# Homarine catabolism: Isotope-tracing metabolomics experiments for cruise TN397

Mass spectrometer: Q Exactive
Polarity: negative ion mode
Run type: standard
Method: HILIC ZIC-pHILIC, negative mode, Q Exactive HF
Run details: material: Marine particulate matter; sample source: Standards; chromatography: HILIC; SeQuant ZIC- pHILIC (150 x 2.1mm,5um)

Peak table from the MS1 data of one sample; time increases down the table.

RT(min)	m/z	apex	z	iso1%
24.79	84.0444	4.9e4	-	-
24.80	61.1149	2.3e5	-	-
24.80	80.0243	8.3e4	-	-
24.80	87.0270	6.6e4	-	-
24.80	135.9442	4.4e4	-	-
24.82	96.0318	8.7e4	-	-
24.82	103.0139	8.3e4	-	-
24.82	98.0430	5.7e4	-	-
24.82	174.0781	4.1e4	-	-
24.83	119.0479	4.1e4	-	-
24.85	122.0431	8.2e4	-	-
24.85	80.0131	7.5e4	-	-
24.85	125.0711	7.3e4	-	-
24.85	169.0250	5.4e4	-	-
24.85	146.0545	4.9e4	-	-
24.87	114.0187	5.7e5	-	-
24.87	61.0166	4.3e5	-	-
24.87	135.0192	2.5e5	-	-
24.87	151.0506	2.2e5	-	-
24.87	123.0302	1.3e5	-	-
24.87	82.0162	4.7e4	-	-
24.87	161.0826	4.5e4	-	-
24.88	91.0210	1.6e5	-	-
24.88	75.0189	7.2e4	-	-
24.88	174.0304	6.2e4	-	-
24.88	106.0157	5.7e4	-	-
24.88	151.0141	5.6e4	-	-
24.88	167.0650	4.6e4	-	-
24.90	76.0029	5.4e5	-	-
24.90	61.0174	2.8e5	-	-
24.90	112.9983	2.1e5	-	-
24.90	68.0243	5.6e4	-	-
24.91	203.0572	1.2e5	-	-
24.91	99.9880	5.8e4	-	-
24.91	206.0570	5.2e4	-	-
24.91	163.0255	4.6e4	-	-
24.91	145.0399	4.5e4	-	-
24.93	61.0271	7.6e4	-	-
24.93	128.0092	6.7e4	-	-
24.93	157.0248	5.5e4	-	-
24.93	188.0462	5.4e4	-	-
24.94	81.0447	5.7e5	-	-
24.94	85.0032	5.3e5	-	-
24.94	111.0554	5.0e5	-	-
24.94	61.0007	4.5e5	-	-
24.94	127.0504	4.5e5	-	-
24.94	84.0080	4.4e5	-	-
24.94	150.0301	4.3e5	-	-
24.94	87.0189	3.5e5	-	-
24.94	98.0349	3.4e5	-	-
24.94	129.0297	3.2e5	-	-
24.94	146.0352	3.1e5	-	-
24.94	141.0297	2.9e5	-	-
24.94	102.0186	2.9e5	-	-
24.94	97.0033	2.7e5	-	-
24.94	115.0139	2.4e5	-	-
24.94	88.0029	2.2e5	-	-
24.94	127.0140	2.0e5	-	-
24.94	100.9846	1.6e5	-	-
24.94	112.0268	7.5e4	-	-
24.94	61.0036	7.5e4	-	-
24.94	230.0683	6.0e4	-	-
24.94	181.0614	5.9e4	-	-
